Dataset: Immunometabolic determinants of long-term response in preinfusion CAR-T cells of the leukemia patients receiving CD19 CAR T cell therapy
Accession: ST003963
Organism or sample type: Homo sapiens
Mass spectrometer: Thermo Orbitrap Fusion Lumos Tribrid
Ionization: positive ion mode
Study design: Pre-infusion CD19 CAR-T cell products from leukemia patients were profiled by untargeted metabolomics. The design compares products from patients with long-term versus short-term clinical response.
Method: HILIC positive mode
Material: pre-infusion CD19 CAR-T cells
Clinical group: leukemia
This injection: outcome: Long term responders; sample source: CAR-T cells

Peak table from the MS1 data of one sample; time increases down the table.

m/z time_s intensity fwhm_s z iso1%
182.165 309 2.9e5 4 1 13
139.050 309 1.1e5 12 - -
71.060 310 6.1e5 5 - -
197.128 310 2.4e5 10 - -
182.081 310 1.2e5 18 - -
137.046 310 4.9e5 8 - -
112.050 310 4.3e5 7 - -
156.984 310 2.0e5 5 - -
408.180 310 1.9e5 13 1 23
236.176 313 1.7e5 7 - -
100.076 314 2.4e5 4 - -
187.108 314 1.5e5 16 - -
115.087 314 1.6e6 8 1 6
131.118 315 6.9e5 9 - -
83.060 315 6.9e5 9 - -
129.102 315 5.9e5 7 - -
104.071 315 2.0e5 68 - -
90.091 315 2.0e5 35 - -
170.129 316 2.9e5 5 - -
178.285 316 1.6e5 2 - -
88.076 318 2.6e5 11 - -
156.113 319 3.6e5 6 1 6
102.091 319 1.1e5 8 - -
196.144 319 1.2e5 9 - -
129.102 320 4.9e5 4 - -
127.087 320 4.2e5 34 - -
112.050 320 3.4e5 5 - -
137.046 320 3.2e5 6 - -
178.286 320 1.2e5 4 - -
122.096 321 8.5e5 56 - -
97.076 321 4.4e5 5 - -
100.076 321 2.6e5 8 - -
87.092 322 3.9e5 5 - -
73.076 322 1.4e5 5 - -
83.060 322 6.7e5 10 - -
75.100 322 4.8e5 5 - -
96.044 322 2.9e5 15 - -
114.102 323 1.2e5 5 - -
104.107 323 1.5e6 4 - -
131.118 323 6.9e5 6 - -
129.102 324 5.4e5 11 - -
90.091 324 2.6e5 16 - -
153.090 325 1.5e5 5 - -
176.139 325 1.3e5 6 - -
327.141 325 1.1e5 4 - -
117.113 326 2.5e5 4 - -
131.118 328 6.2e5 12 - -
269.088 328 5.4e5 7 1 10
87.092 328 3.3e5 9 - -
83.060 329 5.4e5 3 - -
89.034 329 1.6e5 16 - -
105.110 330 4.3e5 2 - -
81.045 330 2.6e5 7 - -
83.060 331 5.8e5 5 - -
114.102 331 1.3e5 9 - -
178.284 331 2.6e5 3 - -
101.071 332 8.4e5 3 1 5
717.061 333 1.5e6 12 1 9
709.073 333 1.3e6 12 - -
179.041 333 9.9e5 9 - -
177.044 333 9.6e5 9 - -
338.050 333 8.6e5 10 - -
285.047 333 8.1e5 11 - -
340.047 333 7.3e5 9 - -
287.044 333 5.7e5 9 - -
552.060 333 5.5e5 9 - -
553.059 333 5.2e5 8 - -
283.050 333 4.9e5 10 - -
554.057 333 4.4e5 9 - -
336.053 333 4.1e5 9 - -
551.062 333 3.3e5 8 - -
181.038 333 3.0e5 9 - -
499.057 333 2.8e5 9 1 13
444.057 333 2.8e5 8 1 46
339.049 333 2.8e5 8 - -
555.055 333 2.7e5 8 1 46
550.063 333 2.4e5 8 - -
342.044 333 2.4e5 9 - -
605.064 333 2.2e5 8 1 48
393.050 333 2.1e5 8 - -
721.055 333 1.9e5 10 - -
289.041 333 1.7e5 11 - -
448.051 333 1.7e5 11 - -
391.054 333 1.6e5 11 - -
365.550 333 1.6e5 8 - -
364.552 333 1.4e5 8 - -
660.064 333 1.2e5 11 - -
604.065 333 1.1e5 4 - -
232.044 333 1.1e5 9 - -
366.549 333 1.1e5 6 - -
472.555 333 1.1e5 7 - -
121.084 335 3.6e5 7 1 10
150.112 335 1.7e5 7 - -
178.285 335 2.8e5 2 - -
207.113 335 2.0e5 7 - -
120.081 335 2.0e5 10 - -
209.113 335 1.5e5 5 - -
658.066 335 1.2e5 11 - -
134.117 335 1.1e5 6 - -
98.071 336 5.7e5 3 - -
347.954 336 3.4e5 2 1 19
97.076 336 3.3e5 7 - -
707.076 336 3.1e5 12 - -
269.976 336 3.0e5 2 - -
88.076 336 2.6e5 2 - -
710.071 336 2.0e5 10 - -
497.060 336 1.8e5 11 - -
425.931 336 1.8e5 4 - -
503.908 336 1.3e5 9 - -
447.052 336 1.2e5 7 - -
337.052 336 1.1e5 11 - -
257.955 336 1.1e5 6 - -
156.113 337 3.2e5 8 - -
87.092 337 2.8e5 3 - -
88.076 338 4.0e5 6 - -
152.057 338 3.2e5 7 - -
170.129 339 2.4e5 11 - -
87.092 339 3.2e5 4 - -
111.055 339 1.9e5 29 - -
87.055 340 2.4e5 14 - -
83.060 340 6.0e5 9 - -
152.071 340 4.6e5 6 1 9
95.060 340 2.6e5 13 - -
125.107 341 3.1e5 14 - -
408.180 341 2.3e5 5 1 20
364.142 341 1.2e5 5 - -
166.086 341 1.1e5 7 - -
337.143 341 5.1e5 5 1 13
173.128 341 4.0e5 24 1 9
284.099 341 2.9e5 5 - -
247.094 341 2.9e5 5 1 15
122.081 341 2.7e5 5 - -
207.018 341 2.3e5 6 - -
328.124 341 1.4e5 5 - -
182.081 341 1.0e5 6 - -
97.076 342 4.8e5 6 1 7
81.045 342 2.8e5 8 - -
333.079 342 1.4e5 3 - -
178.986 342 1.3e5 6 - -
310.168 342 1.2e5 7 - -
90.091 343 1.0e6 5 1 4
193.002 343 2.7e5 5 - -
359.125 343 2.1e5 4 1 16
72.081 343 2.0e5 10 - -
228.020 343 1.8e5 6 - -
210.993 343 1.8e5 6 - -
80.948 343 1.7e5 4 - -
392.246 343 1.6e5 28 - -
165.991 343 1.6e5 5 - -
208.934 343 1.1e5 3 - -
214.984 343 1.1e5 3 - -
194.997 343 1.1e5 6 - -
87.092 343 3.1e5 3 - -
182.109 343 1.0e5 6 - -
176.139 344 2.6e5 6 - -
173.033 345 5.7e5 3 - -
531.206 345 1.4e5 3 - -
343.147 345 1.2e5 3 - -
158.002 345 1.1e5 3 - -
117.113 346 7.0e5 6 1 6
153.090 346 5.9e5 5 1 5
156.007 346 2.8e5 3 - -
214.060 346 2.1e5 3 - -
175.029 346 2.0e5 3 - -
237.047 346 1.5e5 3 - -
291.108 346 1.5e5 3 - -
197.033 346 1.3e5 3 - -
529.209 346 1.2e5 3 - -
341.150 346 1.1e5 3 - -
129.102 346 2.4e5 3 - -
90.091 347 6.8e5 5 - -
131.118 349 7.4e5 13 - -
83.060 350 5.4e5 7 - -
87.092 350 3.6e5 10 - -
97.076 350 4.2e5 7 - -
210.100 350 1.1e5 29 - -
152.047 351 2.9e5 50 - -
83.060 352 6.0e5 2 - -
100.087 352 3.4e5 3 - -
200.968 352 1.1e5 16 - -
131.118 353 6.9e5 3 - -
114.103 353 2.9e5 12 - -
127.087 353 2.9e5 3 - -
208.934 353 1.3e5 20 - -
101.071 354 7.7e5 8 - -
83.060 354 5.7e5 2 - -
252.020 354 4.4e5 37 - -
197.128 354 1.3e5 17 - -
214.984 354 1.0e5 11 - -
97.076 355 3.8e5 3 - -
71.060 355 2.1e5 4 - -
118.123 355 2.8e5 6 - -
367.094 355 1.3e5 14 - -
87.092 356 3.3e5 3 - -
230.917 356 1.3e5 16 - -
103.087 357 8.0e5 3 - -
83.060 357 6.0e5 3 - -
120.102 357 1.3e5 5 - -
122.096 358 6.6e5 6 - -
97.076 358 4.1e5 10 - -
